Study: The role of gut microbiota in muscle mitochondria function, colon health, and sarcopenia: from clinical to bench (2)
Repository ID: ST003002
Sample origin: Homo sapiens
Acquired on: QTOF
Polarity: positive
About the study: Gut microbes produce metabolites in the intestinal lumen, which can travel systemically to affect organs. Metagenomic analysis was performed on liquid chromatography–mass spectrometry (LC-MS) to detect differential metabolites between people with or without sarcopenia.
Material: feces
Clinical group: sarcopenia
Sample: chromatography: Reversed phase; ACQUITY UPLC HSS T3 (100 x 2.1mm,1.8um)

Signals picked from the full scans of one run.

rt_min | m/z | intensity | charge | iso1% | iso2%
0.17 | 922.0 | 3.2e5 | - | - | -
0.25 | 922.0 | 3.2e5 | - | - | -
0.39 | 922.0 | 3.2e5 | - | - | -
0.47 | 922.0 | 3.2e5 | - | - | -
0.54 | 923.0 | 4.2e4 | - | - | -
0.58 | 922.0 | 3.2e5 | 1 | 13 | -
0.68 | 112.9 | 1.8e3 | - | - | -
0.68 | 189.2 | 1.8e3 | - | - | -
0.69 | 218.9 | 4.9e3 | - | - | -
0.69 | 223.0 | 3.5e3 | - | - | -
0.69 | 300.9 | 2.1e3 | - | - | -
0.70 | 136.9 | 5.3e4 | 1 | 1 | 10
0.70 | 316.9 | 1.2e4 | 1 | 6 | 17
0.70 | 414.9 | 5.7e3 | 1 | 7 | 25
0.70 | 594.9 | 2.0e3 | - | - | -
0.70 | 496.9 | 1.9e3 | - | - | -
0.71 | 332.9 | 3.3e4 | 1 | 4 | 22
0.71 | 234.9 | 2.2e4 | - | - | -
0.71 | 528.8 | 8.2e3 | 1 | 9 | -
0.71 | 626.8 | 7.2e3 | 1 | 10 | -
0.71 | 512.9 | 6.0e3 | 1 | 8 | 30
0.71 | 610.8 | 5.6e3 | 1 | 9 | -
0.71 | 236.9 | 3.7e3 | - | - | -
0.71 | 430.9 | 3.4e3 | - | - | -
0.71 | 628.8 | 3.1e3 | 1 | 31 | 19
0.71 | 530.8 | 2.9e3 | 1 | 19 | 17
0.71 | 612.8 | 2.1e3 | 1 | 32 | 15
0.72 | 146.2 | 2.4e3 | - | - | -
0.73 | 223.0 | 2.3e3 | - | - | -
0.74 | 296.1 | 3.9e3 | - | - | -
0.74 | 166.0 | 2.2e3 | - | - | -
0.75 | 86.1 | 4.8e3 | - | - | -
0.76 | 145.2 | 1.4e4 | - | - | -
0.76 | 200.1 | 2.5e3 | - | - | -
0.79 | 332.9 | 4.4e3 | - | - | -
0.79 | 234.9 | 4.0e3 | - | - | -
0.80 | 203.1 | 1.7e4 | - | - | -
0.80 | 194.0 | 2.0e3 | - | - | -
0.80 | 236.0 | 1.8e3 | - | - | -
0.81 | 198.1 | 4.1e3 | 1 | 21 | -
0.81 | 192.0 | 2.4e3 | - | - | -
0.81 | 146.1 | 2.1e3 | - | - | -
0.82 | 104.1 | 3.2e5 | 1 | 3 | -
0.82 | 176.0 | 2.8e4 | 1 | 5 | -
0.82 | 94.1 | 1.9e4 | 1 | 11 | -
0.82 | 247.2 | 1.7e4 | 1 | 7 | -
0.82 | 182.1 | 1.4e4 | - | - | -
0.82 | 161.1 | 8.4e3 | - | - | -
0.82 | 241.2 | 7.0e3 | - | - | -
0.82 | 132.0 | 2.7e3 | - | - | -
0.82 | 165.1 | 3.1e4 | 1 | 4 | -
0.83 | 138.1 | 4.9e4 | 1 | 6 | -
0.83 | 297.2 | 1.4e4 | 1 | 13 | -
0.83 | 144.1 | 1.1e4 | - | - | -
0.83 | 146.1 | 1.1e4 | 1 | 6 | 13
0.83 | 303.2 | 9.0e3 | 1 | 13 | -
0.83 | 101.1 | 6.8e3 | 1 | 11 | -
0.83 | 175.1 | 2.7e3 | - | - | -
0.83 | 253.2 | 2.6e3 | - | - | -
0.83 | 70.1 | 2.5e3 | - | - | -
0.83 | 162.1 | 2.2e3 | - | - | -
0.83 | 149.1 | 1.8e3 | - | - | -
0.84 | 160.1 | 6.4e5 | - | - | -
0.84 | 72.1 | 2.2e4 | - | - | -
0.84 | 118.1 | 1.5e4 | - | - | -
0.84 | 176.1 | 8.2e3 | - | - | -
0.84 | 366.2 | 5.9e3 | 1 | 18 | -
0.84 | 162.1 | 2.3e3 | - | - | -
0.84 | 55.1 | 1.9e3 | - | - | -
0.85 | 229.2 | 3.0e5 | 1 | 6 | -
0.85 | 245.1 | 3.7e3 | - | - | -
0.85 | 130.1 | 3.6e3 | - | - | -
0.85 | 215.1 | 3.1e3 | - | - | -
0.85 | 116.1 | 2.1e3 | - | - | -
0.86 | 180.1 | 2.9e3 | - | - | -
0.87 | 146.2 | 5.9e4 | 1 | 6 | -
0.87 | 129.1 | 7.3e3 | 1 | 5 | -
0.87 | 176.0 | 7.3e3 | - | - | -
0.87 | 182.1 | 4.1e3 | - | - | -
0.87 | 112.1 | 3.2e3 | - | - | -
0.87 | 274.1 | 3.0e3 | 1 | 29 | -
0.88 | 239.0 | 1.9e4 | 1 | 15 | -
0.88 | 161.0 | 5.4e3 | - | - | -
0.88 | 84.1 | 3.6e3 | - | - | -
0.88 | 267.1 | 2.9e3 | - | - | -
0.89 | 255.0 | 5.1e4 | 1 | 5 | 5
0.89 | 177.0 | 3.0e4 | 1 | 3 | -
0.89 | 145.2 | 1.6e4 | - | - | -
0.89 | 86.1 | 1.1e4 | 1 | 5 | -
0.89 | 90.0 | 3.7e3 | - | - | -
0.89 | 137.0 | 3.3e3 | - | - | -
0.89 | 129.0 | 2.7e3 | 1 | 13 | -
0.89 | 259.0 | 1.8e3 | - | - | -
0.90 | 188.2 | 9.5e3 | - | - | -
0.90 | 156.1 | 2.2e3 | - | - | -
0.91 | 104.1 | 8.2e4 | - | - | -
0.92 | 202.2 | 7.0e3 | - | - | -
0.92 | 101.0 | 3.4e3 | - | - | -
0.94 | 165.1 | 6.3e3 | - | - | -
0.94 | 243.1 | 2.2e3 | - | - | -
0.95 | 146.1 | 9.4e3 | - | - | -
0.95 | 138.1 | 5.9e3 | 1 | 8 | -
0.95 | 90.5 | 3.3e3 | 1 | 13 | -
0.95 | 59.0 | 3.2e3 | - | - | -
0.95 | 143.1 | 2.8e3 | - | - | -
0.95 | 144.1 | 1.8e3 | - | - | -
0.96 | 229.2 | 1.0e5 | 1 | 6 | -
0.96 | 124.0 | 2.3e3 | - | - | -
0.96 | 258.0 | 2.0e3 | - | - | -
0.97 | 98.0 | 1.1e4 | - | - | -
0.97 | 140.1 | 5.2e3 | 1 | 9 | -
0.97 | 110.1 | 3.2e3 | - | - | -
0.97 | 64.0 | 2.6e3 | - | - | -
0.97 | 201.2 | 2.2e3 | - | - | -
0.98 | 79.0 | 4.1e5 | 1 | 1 | 3
0.98 | 132.1 | 6.8e3 | 1 | 6 | -
0.98 | 130.1 | 3.7e3 | - | - | -
0.99 | 160.1 | 5.2e5 | 1 | 6 | -
0.99 | 101.1 | 5.8e3 | - | - | -
0.99 | 154.1 | 3.8e3 | - | - | -
0.99 | 135.1 | 1.8e3 | - | - | -
1.00 | 252.0 | 7.7e3 | 1 | 8 | -
1.00 | 146.2 | 6.9e3 | - | - | -
1.01 | 179.1 | 2.0e4 | 1 | 9 | -
1.01 | 193.0 | 3.3e3 | - | - | -
1.01 | 265.1 | 2.6e3 | 1 | 14 | -
1.01 | 122.1 | 2.2e3 | - | - | -
1.02 | 86.1 | 3.2e4 | 1 | 4 | -
1.03 | 145.1 | 1.6e4 | - | - | -
1.03 | 149.1 | 6.1e3 | 1 | 11 | -
1.03 | 157.1 | 3.5e3 | - | - | -
1.03 | 176.1 | 2.1e3 | - | - | -
1.04 | 175.1 | 1.1e4 | 1 | 7 | -
1.04 | 128.1 | 2.3e3 | - | - | -
1.05 | 137.0 | 4.2e3 | - | - | -
1.06 | 242.1 | 2.4e3 | - | - | -
1.08 | 922.0 | 1.7e5 | - | - | -
1.08 | 139.1 | 8.4e3 | - | - | -
1.09 | 168.1 | 1.3e4 | 1 | 8 | 2
1.09 | 230.2 | 5.3e3 | - | - | -
1.09 | 95.1 | 2.4e3 | - | - | -
1.11 | 922.0 | 1.8e5 | - | - | -
1.11 | 241.2 | 8.4e3 | 1 | 20 | -
1.11 | 215.1 | 7.6e3 | 1 | 23 | -
1.11 | 230.2 | 6.8e3 | - | - | -
1.11 | 245.1 | 5.8e3 | 1 | 9 | -
1.11 | 96.0 | 1.9e3 | - | - | -
1.12 | 124.0 | 3.2e4 | - | - | -
1.12 | 165.1 | 3.6e3 | - | - | -
1.12 | 133.0 | 2.8e3 | - | - | -
1.12 | 219.1 | 1.9e3 | - | - | -
1.12 | 132.1 | 8.6e4 | 1 | 5 | -
1.12 | 245.2 | 2.0e4 | 1 | 2 | -
1.12 | 182.1 | 1.8e4 | 1 | 2 | 2
1.12 | 180.1 | 1.3e4 | 1 | 10 | 5
1.12 | 204.1 | 7.8e3 | 1 | 10 | -
1.12 | 150.1 | 6.4e3 | 1 | 15 | 18
1.12 | 175.1 | 5.5e3 | - | - | -
1.12 | 112.1 | 5.5e3 | - | - | -
1.12 | 72.1 | 4.6e3 | - | - | -
1.12 | 87.1 | 4.3e3 | - | - | -
1.12 | 70.1 | 4.2e3 | - | - | -
1.12 | 136.1 | 3.3e3 | - | - | -
1.12 | 245.2 | 3.1e3 | 1 | 17 | -
1.12 | 159.1 | 2.7e3 | - | - | -
1.12 | 236.1 | 2.7e3 | - | - | -
1.12 | 262.1 | 2.3e3 | - | - | -
1.12 | 246.1 | 1.8e3 | - | - | -
1.13 | 124.0 | 2.5e4 | - | - | -
1.13 | 137.0 | 2.3e4 | 1 | 9 | -
1.13 | 241.2 | 1.6e4 | 1 | 19 | 3
1.13 | 136.1 | 6.5e3 | - | - | -
1.13 | 165.1 | 5.3e3 | - | - | -
1.13 | 227.1 | 2.8e3 | 1 | 19 | -
1.13 | 212.1 | 2.1e3 | 1 | 19 | -
1.13 | 186.1 | 1.9e3 | - | - | -
1.14 | 229.2 | 1.3e5 | - | - | -
1.14 | 186.1 | 4.7e3 | - | - | -
1.14 | 69.1 | 4.4e3 | - | - | -
1.14 | 348.2 | 3.8e3 | 1 | 17 | -
1.14 | 204.1 | 3.6e3 | 1 | 22 | -
1.14 | 258.1 | 3.3e3 | 1 | 10 | 14
1.14 | 274.1 | 2.2e3 | - | - | -
1.15 | 180.1 | 8.9e3 | 1 | 8 | 7
1.15 | 242.1 | 2.8e3 | 1 | 15 | -
1.16 | 241.2 | 1.2e4 | 1 | 26 | -
1.16 | 125.0 | 4.9e3 | - | - | -
1.16 | 252.0 | 3.2e3 | - | - | -
1.17 | 99.0 | 2.3e4 | - | - | -
1.17 | 153.0 | 1.7e4 | - | - | -
1.17 | 133.1 | 5.3e3 | - | - | -
1.17 | 97.0 | 2.9e3 | - | - | -
1.17 | 170.1 | 2.6e3 | - | - | -
1.19 | 159.1 | 1.5e5 | 1 | 7 | -
1.19 | 142.1 | 8.7e3 | 1 | 8 | -
1.20 | 86.1 | 2.6e5 | 1 | 3 | -
1.20 | 132.1 | 2.1e5 | - | - | -
1.20 | 230.1 | 6.2e3 | - | - | -
1.20 | 301.1 | 2.0e3 | - | - | -
1.21 | 142.1 | 4.0e3 | - | - | -
